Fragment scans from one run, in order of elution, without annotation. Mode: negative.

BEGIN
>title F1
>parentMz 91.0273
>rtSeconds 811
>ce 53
#M/Z  Height
60.1417  82
66.0293  84
67.5308  90
67.9941  100
69.9743  83
END

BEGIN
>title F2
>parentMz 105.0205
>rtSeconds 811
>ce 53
#M/Z  Height
58.2714  10
59.0138  100
80.7866  8
105.0204  20
END

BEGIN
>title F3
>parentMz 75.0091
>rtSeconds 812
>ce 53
#M/Z  Height
51.6360  9
75.0091  100
END

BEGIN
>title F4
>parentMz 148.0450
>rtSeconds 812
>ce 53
#M/Z  Height
52.7138  55
58.5862  54
79.4283  60
81.7632  53
82.2842  64
91.9890  100
END

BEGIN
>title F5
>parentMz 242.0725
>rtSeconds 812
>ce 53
#M/Z  Height
78.9595  100
168.0441  4
END

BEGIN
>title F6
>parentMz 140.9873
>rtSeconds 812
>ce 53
#M/Z  Height
57.3761  100
63.8971  84
66.6962  93
END

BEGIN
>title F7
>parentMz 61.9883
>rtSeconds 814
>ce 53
#M/Z  Height
61.9884  100
END

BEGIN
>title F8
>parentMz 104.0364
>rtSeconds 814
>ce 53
#M/Z  Height
72.0095  45
74.0251  100
91.9896  22
104.0365  40
END

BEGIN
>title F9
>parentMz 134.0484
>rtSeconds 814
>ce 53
#M/Z  Height
72.0175  35
107.0376  41
116.0088  45
117.8619  14
134.0487  100
END

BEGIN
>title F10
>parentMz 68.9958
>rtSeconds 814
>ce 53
#M/Z  Height
52.9486  98
62.5158  100
END

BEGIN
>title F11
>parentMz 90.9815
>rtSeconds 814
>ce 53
#M/Z  Height
53.0051  84
58.6004  80
60.2139  80
68.3143  96
73.5198  100
74.5791  99
END

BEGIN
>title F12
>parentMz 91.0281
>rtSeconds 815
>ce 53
#M/Z  Height
51.1897  68
74.1574  100
86.7118  95
END

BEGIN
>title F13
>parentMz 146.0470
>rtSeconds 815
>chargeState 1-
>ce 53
#M/Z  Height
50.9618  47
75.1042  49
91.9908  100
102.0573  95
END

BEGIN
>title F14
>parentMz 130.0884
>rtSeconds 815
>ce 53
#M/Z  Height
56.0861  44
61.9883  100
91.9923  61
130.0887  74
END

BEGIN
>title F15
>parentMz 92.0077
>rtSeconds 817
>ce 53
#M/Z  Height
63.0590  100
END

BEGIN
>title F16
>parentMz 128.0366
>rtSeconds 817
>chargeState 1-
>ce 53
#M/Z  Height
65.9326  12
91.9908  16
128.0367  100
END

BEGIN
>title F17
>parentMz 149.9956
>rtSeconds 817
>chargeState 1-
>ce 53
#M/Z  Height
52.6412  77
56.1107  73
67.6523  89
106.8069  100
125.3167  96
149.9956  92
END

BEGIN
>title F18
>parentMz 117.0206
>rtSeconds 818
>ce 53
#M/Z  Height
58.9565  7
73.0297  100
99.0099  8
117.0206  23
END

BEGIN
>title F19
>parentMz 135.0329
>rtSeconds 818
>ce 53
#M/Z  Height
65.0146  45
66.0098  22
89.0253  55
92.0263  100
135.0325  73
END

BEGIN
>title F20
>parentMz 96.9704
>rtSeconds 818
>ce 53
#M/Z  Height
78.9595  100
79.9580  4
91.9922  4
96.9709  8
END

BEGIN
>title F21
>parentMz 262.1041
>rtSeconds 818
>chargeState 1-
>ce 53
#M/Z  Height
52.6012  68
57.2826  71
58.0108  73
73.3871  73
76.5296  76
87.9280  86
125.4342  84
177.4939  95
238.2805  100
END

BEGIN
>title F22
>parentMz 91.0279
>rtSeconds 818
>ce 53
#M/Z  Height
51.5149  77
72.8001  100
74.9098  95
82.1070  98
END

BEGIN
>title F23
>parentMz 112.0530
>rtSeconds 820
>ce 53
#M/Z  Height
56.3561  3
57.6896  3
59.3198  2
59.7775  3
91.9884  4
91.9932  4
103.5442  3
112.0531  100
END

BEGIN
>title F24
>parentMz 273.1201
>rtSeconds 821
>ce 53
#M/Z  Height
61.8889  32
68.9959  100
73.0412  93
206.2381  48
227.9262  44
273.1212  48
END

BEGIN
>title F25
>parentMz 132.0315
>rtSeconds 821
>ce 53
#M/Z  Height
61.0030  81
69.5906  78
79.9675  88
103.9013  88
123.6456  100
END

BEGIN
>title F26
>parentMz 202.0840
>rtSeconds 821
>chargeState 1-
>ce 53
#M/Z  Height
52.6995  51
57.7206  50
64.4065  63
68.2955  53
69.1301  67
73.0409  100
88.6616  72
165.9673  58
169.1799  60
END

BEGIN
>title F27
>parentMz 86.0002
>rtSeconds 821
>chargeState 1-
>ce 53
#M/Z  Height
58.0087  16
81.5978  16
86.0000  100
END

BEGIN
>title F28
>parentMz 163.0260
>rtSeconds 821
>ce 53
#M/Z  Height
50.0165  67
53.3777  78
70.1139  86
76.5833  83
103.4119  82
108.6123  84
120.4617  95
130.4322  100
154.2180  88
END

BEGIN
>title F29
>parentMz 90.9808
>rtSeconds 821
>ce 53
#M/Z  Height
51.7110  79
52.8082  66
53.6907  88
53.9750  66
54.2064  73
66.9103  76
73.5734  94
76.5467  84
81.0870  79
82.4724  100
END

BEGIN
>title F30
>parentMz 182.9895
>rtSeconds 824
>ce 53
#M/Z  Height
68.9958  100
112.9869  25
END

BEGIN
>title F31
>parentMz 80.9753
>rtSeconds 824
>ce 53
#M/Z  Height
51.6358  100
56.1984  85
57.2447  100
END

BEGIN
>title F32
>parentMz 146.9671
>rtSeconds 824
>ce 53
#M/Z  Height
61.9883  100
64.4710  2
72.5225  2
75.5887  2
77.5141  2
85.5155  2
99.5092  2
103.2679  2
END

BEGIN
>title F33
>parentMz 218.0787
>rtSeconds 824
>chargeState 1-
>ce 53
#M/Z  Height
74.0251  59
76.9193  42
112.9433  52
113.0370  100
END

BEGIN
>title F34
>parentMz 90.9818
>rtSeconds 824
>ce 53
#M/Z  Height
50.3517  73
61.3636  93
79.8671  86
85.8722  100
86.8942  97
END

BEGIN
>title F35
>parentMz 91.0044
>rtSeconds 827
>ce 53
#M/Z  Height
63.8870  80
65.6029  92
72.8126  91
72.9287  100
77.7184  80
79.1419  97
END

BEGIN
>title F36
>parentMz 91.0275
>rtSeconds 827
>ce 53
#M/Z  Height
54.4056  93
59.5984  81
69.3319  90
70.6218  100
75.7145  81
79.6516  94
83.0727  93
END

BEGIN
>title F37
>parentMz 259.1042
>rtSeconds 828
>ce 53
#M/Z  Height
60.0759  58
78.9593  80
91.9901  100
107.9990  63
115.1575  66
119.1317  65
121.8823  71
121.9069  67
127.0534  85
143.8446  78
183.9355  74
END

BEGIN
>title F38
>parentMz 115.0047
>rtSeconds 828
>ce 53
#M/Z  Height
57.0085  86
61.3075  79
65.3773  77
66.4544  100
END

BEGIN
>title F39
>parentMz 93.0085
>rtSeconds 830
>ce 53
#M/Z  Height
59.3800  82
90.8298  100
END

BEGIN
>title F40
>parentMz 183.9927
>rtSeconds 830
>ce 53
#M/Z  Height
68.9959  100
69.9993  51
79.1045  10
105.0835  8
108.0881  9
112.9870  10
113.9907  26
120.1375  10
END

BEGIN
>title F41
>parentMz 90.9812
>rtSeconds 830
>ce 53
#M/Z  Height
51.6475  80
60.0850  88
60.8926  85
63.0779  87
65.5576  96
73.4803  85
85.6073  100
END

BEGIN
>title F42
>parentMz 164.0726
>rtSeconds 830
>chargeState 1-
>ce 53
#M/Z  Height
102.1487  75
125.5662  70
127.3045  68
151.6951  81
164.0737  100
END

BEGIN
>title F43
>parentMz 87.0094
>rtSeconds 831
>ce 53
#M/Z  Height
55.3533  58
61.8235  47
64.1492  61
64.4942  60
87.0098  100
END

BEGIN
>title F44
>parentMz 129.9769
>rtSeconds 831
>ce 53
#M/Z  Height
53.7144  7
61.9883  100
65.1146  8
66.7581  7
68.8692  7
72.6115  7
72.8039  8
82.1905  8
87.6582  10
END

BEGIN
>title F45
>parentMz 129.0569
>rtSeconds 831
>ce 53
#M/Z  Height
50.2986  25
51.7473  23
61.2059  21
79.5014  24
84.9441  100
91.9886  37
113.2921  27
123.0307  27
END

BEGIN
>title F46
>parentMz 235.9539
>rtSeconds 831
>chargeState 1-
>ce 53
#M/Z  Height
61.9883  100
82.0599  8
91.9910  18
93.8575  8
END

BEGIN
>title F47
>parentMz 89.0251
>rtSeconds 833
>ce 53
#M/Z  Height
65.7554  2
71.0139  3
89.0251  100
END

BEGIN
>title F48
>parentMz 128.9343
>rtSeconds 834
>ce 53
#M/Z  Height
84.9437  100
91.9923  31
110.8524  16
END

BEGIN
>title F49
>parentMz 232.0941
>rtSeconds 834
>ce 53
#M/Z  Height
73.0410  60
91.9914  11
99.9269  100
115.9225  21
144.1609  11
156.1963  10
165.1066  9
186.9342  11
END

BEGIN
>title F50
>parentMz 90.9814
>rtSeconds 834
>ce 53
#M/Z  Height
66.9650  100
END

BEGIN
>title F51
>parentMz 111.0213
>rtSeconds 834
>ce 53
#M/Z  Height
57.0672  12
78.9595  100
85.0884  15
91.9908  19
111.0216  43
END

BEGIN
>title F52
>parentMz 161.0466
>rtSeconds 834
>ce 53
#M/Z  Height
53.1620  49
83.3897  56
84.6632  73
91.9905  100
140.8278  64
END

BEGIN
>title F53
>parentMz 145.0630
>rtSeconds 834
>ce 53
#M/Z  Height
50.5392  72
51.1173  89
65.4346  89
65.8667  79
67.4752  76
67.4788  83
91.9916  100
110.6807  98
134.2876  97
END

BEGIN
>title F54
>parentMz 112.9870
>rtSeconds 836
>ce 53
#M/Z  Height
68.9959  100
112.9871  4
END

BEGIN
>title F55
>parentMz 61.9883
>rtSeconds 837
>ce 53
#M/Z  Height
61.9884  100
END

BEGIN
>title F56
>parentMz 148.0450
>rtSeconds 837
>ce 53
#M/Z  Height
52.0426  50
64.9037  51
91.9878  56
91.9931  100
102.1278  49
133.0437  55
END

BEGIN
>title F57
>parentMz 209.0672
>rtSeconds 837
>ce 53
#M/Z  Height
59.0481  80
66.0749  87
88.0042  100
144.9653  98
153.1393  93
END

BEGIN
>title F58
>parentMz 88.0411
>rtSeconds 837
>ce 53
#M/Z  Height
73.0537  20
88.0411  100
END

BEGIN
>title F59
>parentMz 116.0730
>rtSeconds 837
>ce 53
#M/Z  Height
56.6494  83
57.0641  73
59.5291  68
60.3778  67
71.1916  69
71.1956  80
91.9904  88
116.0731  100
END

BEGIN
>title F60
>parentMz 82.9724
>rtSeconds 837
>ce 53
#M/Z  Height
56.6414  69
69.2879  100
END

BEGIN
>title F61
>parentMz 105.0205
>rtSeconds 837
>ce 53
#M/Z  Height
59.0138  100
66.9546  12
91.9914  15
105.0205  29
END

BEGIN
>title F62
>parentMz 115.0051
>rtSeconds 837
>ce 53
#M/Z  Height
54.0902  79
69.7015  100
89.5629  93
91.9915  88
END

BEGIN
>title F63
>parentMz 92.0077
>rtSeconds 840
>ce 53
#M/Z  Height
56.7816  88
71.6520  100
END

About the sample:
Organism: Mus musculus
Instrument: Thermo Q Exactive Orbitrap
Preparation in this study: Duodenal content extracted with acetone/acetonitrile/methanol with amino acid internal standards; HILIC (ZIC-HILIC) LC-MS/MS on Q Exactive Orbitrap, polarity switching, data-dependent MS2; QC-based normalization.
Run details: time: 4 h after injection; material: duodenum intestinal content; treatment: intracerebroventricular leptin; dose: 3 µg per mouse; chromatography: HILIC; Merck SeQuant ZIC-HILIC (150 x 2.1 mm, 5 µm)
Dataset: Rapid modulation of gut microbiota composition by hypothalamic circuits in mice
